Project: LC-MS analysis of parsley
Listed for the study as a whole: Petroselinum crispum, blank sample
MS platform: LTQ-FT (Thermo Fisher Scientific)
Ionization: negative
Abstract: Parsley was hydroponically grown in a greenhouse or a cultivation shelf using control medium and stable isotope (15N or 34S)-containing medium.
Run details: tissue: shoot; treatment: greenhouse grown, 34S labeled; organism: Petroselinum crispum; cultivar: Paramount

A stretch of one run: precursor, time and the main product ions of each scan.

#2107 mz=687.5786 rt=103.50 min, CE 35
267.768	32
292.018	28
307.747	29
334.852	50
343.035	24
343.378	23
359.442	29
390.060	24
390.150	27
409.267	54
409.276	54
417.464	34
480.472	61
489.580	28
502.283	97
526.229	96
581.569	100
582.052	41
613.993	23
614.264	33
648.182	24
649.917	26

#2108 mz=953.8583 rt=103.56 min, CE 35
337.208	6
371.909	9
409.272	20
453.993	9
480.434	18
502.279	18
526.179	10
553.996	8
581.489	6
581.558	17
641.020	10
641.149	8
644.316	14
690.630	32
699.014	6
699.562	100
700.562	85
700.789	7
789.279	8
937.634	7
937.837	62
938.829	83

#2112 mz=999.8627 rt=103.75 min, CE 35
346.694	35
409.273	96
442.002	58
442.025	45
480.310	31
516.690	26
526.039	32
526.226	72
526.342	33
635.830	27
700.137	39
724.314	32
739.505	25
740.400	25
750.458	33
789.301	100
874.324	34
967.107	54

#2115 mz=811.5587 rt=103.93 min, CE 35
251.199	23
265.780	26
268.906	24
269.249	77
275.970	30
277.218	97
293.858	20
315.727	36
334.840	25
345.397	22
409.249	20
409.275	40
411.105	21
411.142	22
413.697	21
448.494	19
468.094	19
471.705	20
537.332	21
765.554	100
776.986	20
777.823	23

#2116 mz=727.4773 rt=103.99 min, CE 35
200.839	43
206.263	41
232.797	41
242.252	43
252.201	44
259.809	40
280.845	50
294.721	42
379.748	42
409.257	42
409.294	78
442.001	84
442.030	85
476.686	47
526.230	100
552.488	87
618.979	40
619.080	38
648.099	38
648.588	57
676.708	49
676.999	49

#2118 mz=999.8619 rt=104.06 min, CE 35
338.239	17
338.321	23
340.893	17
368.348	31
382.128	22
382.160	23
394.660	29
394.710	18
409.276	100
423.885	21
424.914	20
425.016	48
442.016	89
480.537	18
559.876	16
568.802	19
569.069	19
618.148	20
650.229	22
789.315	61
840.052	20
850.474	20

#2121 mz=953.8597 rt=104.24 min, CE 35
256.056	23
368.027	28
368.108	24
389.960	23
409.260	98
423.008	20
464.514	27
464.732	34
504.897	22
572.888	17
690.267	23
699.559	100
708.478	17
709.572	18
751.405	18
784.530	39
789.282	47
798.912	26
891.189	17
891.729	28
892.324	18
936.991	18

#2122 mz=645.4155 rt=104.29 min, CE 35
231.964	15
276.213	15
276.247	37
315.711	63
372.134	16
380.997	17
398.425	25
409.166	19
409.223	16
409.255	77
441.826	17
441.993	100
442.072	17
442.218	24
472.965	19
473.153	26
502.268	46
520.315	23
528.638	19
567.375	25
580.713	20

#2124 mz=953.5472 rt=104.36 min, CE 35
264.084	34
334.907	23
353.024	22
409.248	97
412.908	37
468.534	35
480.066	34
480.264	22
487.223	31
552.046	24
649.486	27
650.293	31
711.501	35
760.096	38
789.257	71
849.968	100

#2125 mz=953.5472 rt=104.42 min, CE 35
315.705	9
374.040	5
374.221	6
374.255	4
409.257	9
409.409	5
424.987	8
441.983	8
445.416	5
496.752	4
553.459	4
650.076	5
699.560	100
736.639	16
780.203	4
780.883	5
789.244	10
799.934	5
936.865	6
937.829	86

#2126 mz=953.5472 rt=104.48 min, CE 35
699.561	33
700.564	100
736.648	6
849.980	4
938.833	99

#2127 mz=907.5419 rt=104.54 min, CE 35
239.847	17
239.915	17
273.150	17
273.205	16
315.704	43
334.836	35
391.281	18
409.250	33
482.124	15
502.264	44
502.903	18
502.939	18
526.155	37
552.603	20
621.654	18
690.973	18
736.639	100
736.820	21
770.769	29
770.927	18
856.152	17
856.750	19

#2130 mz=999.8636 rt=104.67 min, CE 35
355.700	48
359.126	36
359.185	43
365.032	31
365.089	41
425.004	53
428.048	34
428.137	33
441.982	83
502.258	94
520.784	45
552.149	37
552.174	36
604.503	37
605.082	77
611.445	42
611.766	31
612.025	40
613.591	42
614.112	38
666.151	41
789.256	100

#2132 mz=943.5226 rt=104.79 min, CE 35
247.847	36
328.773	23
333.860	18
333.922	21
391.263	19
404.254	19
409.277	46
429.854	21
432.885	17
552.474	56
581.376	25
581.562	100
649.708	23
650.024	44
690.075	20
690.820	19
736.647	82
787.151	27
849.989	74
928.309	17
929.019	20
929.289	18

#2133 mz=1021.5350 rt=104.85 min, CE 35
315.719	48
330.205	24
334.823	30
378.176	25
409.263	47
442.004	100
451.269	28
467.092	23
515.666	34
526.224	80
562.393	46
562.601	30
678.394	27
678.932	30
717.808	28
717.917	27
736.668	90
738.650	23
779.191	33
779.659	28
898.103	27
995.526	26

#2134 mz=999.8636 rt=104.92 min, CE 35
310.670	29
409.280	54
442.004	100
480.357	39
480.423	28
486.920	37
487.983	30
491.133	54
496.440	31
504.938	31
525.818	31
559.801	29
566.254	30
581.564	68
600.069	28
632.887	36
632.960	31
808.102	37
849.990	79
874.149	39
903.029	33
976.799	44

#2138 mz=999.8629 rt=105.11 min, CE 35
315.717	53
386.759	26
386.891	34
450.837	24
450.878	27
473.986	26
476.936	26
476.997	28
478.996	26
479.150	33
532.845	30
532.939	38
575.499	52
581.351	36
630.939	34
650.163	30
736.662	100
781.789	41
789.284	76
909.061	39
909.279	30
921.458	28

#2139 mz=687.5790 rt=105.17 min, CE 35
255.233	21
305.249	8
321.337	7
356.375	6
411.194	10
431.496	8
440.203	11
441.702	8
441.807	9
442.009	35
502.278	22
527.533	7
581.640	6
607.870	7
612.468	8
613.639	7
641.270	10
641.576	100
649.807	7

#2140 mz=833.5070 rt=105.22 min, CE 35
230.733	28
252.033	21
260.159	28
315.717	47
334.870	30
406.869	22
420.215	20
441.995	44
442.032	30
491.321	30
502.289	65
581.611	65
583.594	27
586.597	21
613.866	40
637.488	18
672.098	24
736.678	100
749.690	20
759.828	34
787.517	35
789.296	54

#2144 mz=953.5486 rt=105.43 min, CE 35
315.722	71
381.055	24
394.714	28
409.264	60
410.148	31
441.895	29
442.006	100
442.051	28
442.130	23
445.250	27
445.523	24
481.495	26
573.078	25
665.215	27
736.680	82
788.944	24
789.288	64
789.506	23
795.285	25
795.579	26
850.009	65
898.797	35

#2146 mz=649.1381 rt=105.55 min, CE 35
284.903	26
295.052	20
295.076	19
295.119	17
315.735	40
409.285	63
442.028	68
480.238	16
480.396	19
482.235	32
483.933	15
526.021	16
526.145	27
527.541	15
552.035	20
552.491	17
552.624	18
574.407	22
581.364	17
581.773	15
616.884	17
617.057	100

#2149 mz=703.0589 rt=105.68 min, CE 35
227.037	6
227.081	6
227.107	6
237.252	6
315.719	21
334.230	7
334.312	8
409.248	9
409.290	8
423.408	12
471.938	7
478.778	7
533.155	7
562.682	8
616.054	22
616.783	6
617.060	100
647.875	9
659.078	16
685.399	6
685.696	8
686.038	7

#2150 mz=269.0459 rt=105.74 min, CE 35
73.016	66
73.020	62
74.028	79
74.082	79
88.998	78
89.008	63
90.090	78
90.102	78
129.118	68
134.969	67
134.975	79
134.986	95
136.115	100
136.126	73
177.990	70
189.956	62
197.083	88
197.093	91
197.143	76
209.889	64
209.976	73
250.225	87

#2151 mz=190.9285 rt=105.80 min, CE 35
56.897	57
56.904	58
60.010	68
65.021	74
71.042	65
73.030	58
74.906	59
80.891	68
81.935	67
81.940	65
86.042	100
90.994	58
98.037	100
98.971	74
142.058	95
144.933	77
155.131	70
164.124	61
165.993	78
166.011	73
173.949	79
187.807	60

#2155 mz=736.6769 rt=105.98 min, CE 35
199.916	33
203.898	37
220.869	34
220.900	34
256.979	40
265.804	35
315.724	85
394.658	52
396.466	55
409.276	51
431.767	36
431.832	46
442.014	100
448.149	43
473.740	33
489.026	39
496.756	40
529.442	44
613.469	44
654.214	34
654.404	42
654.769	36

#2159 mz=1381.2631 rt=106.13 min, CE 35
424.744	28
480.264	24
690.434	27
789.247	55
995.228	20
995.715	30
1004.519	53
1103.470	19
1104.958	100
1321.534	20

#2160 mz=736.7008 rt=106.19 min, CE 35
225.016	30
241.959	30
251.150	49
255.972	31
256.002	31
256.989	44
330.809	31
371.351	32
371.386	31
394.664	56
404.215	35
409.279	100
409.719	39
411.077	29
438.163	29
438.329	31
505.192	29
525.753	34
552.620	29
581.443	31
713.517	42
718.298	34

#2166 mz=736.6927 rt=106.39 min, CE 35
241.043	32
248.149	25
271.011	22
271.153	22
276.294	21
280.194	27
290.799	33
300.051	28
315.725	40
391.977	24
392.019	23
409.270	100
409.476	22
451.297	28
467.407	25
468.356	29
569.384	22
569.641	26
613.721	24
649.754	27
690.213	31
734.700	23

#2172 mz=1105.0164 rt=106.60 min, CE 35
315.734	50
361.011	48
380.878	29
381.097	26
391.793	28
409.279	100
409.385	29
424.985	28
425.030	38
430.976	25
542.043	28
563.937	38
643.284	26
690.122	29
690.434	25
736.678	45
736.716	44
736.854	31
949.683	30
950.099	28
980.713	52
1004.536	59

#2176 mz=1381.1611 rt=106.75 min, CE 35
409.265	100
416.199	28
480.422	74
488.859	28
525.230	29
527.820	33
552.760	43
567.858	24
613.866	36
789.289	90
850.264	24
1004.521	84
1159.977	29
1160.347	26
1168.238	48
1169.061	27
1226.370	27

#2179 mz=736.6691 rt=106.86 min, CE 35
200.999	26
204.159	27
227.110	25
233.898	25
249.833	25
278.291	24
297.315	25
307.966	25
315.283	28
315.704	52
315.762	30
374.860	29
389.692	26
389.709	30
409.243	100
442.795	26
529.559	31
529.625	27
593.185	25
642.552	35
673.309	26
687.413	38
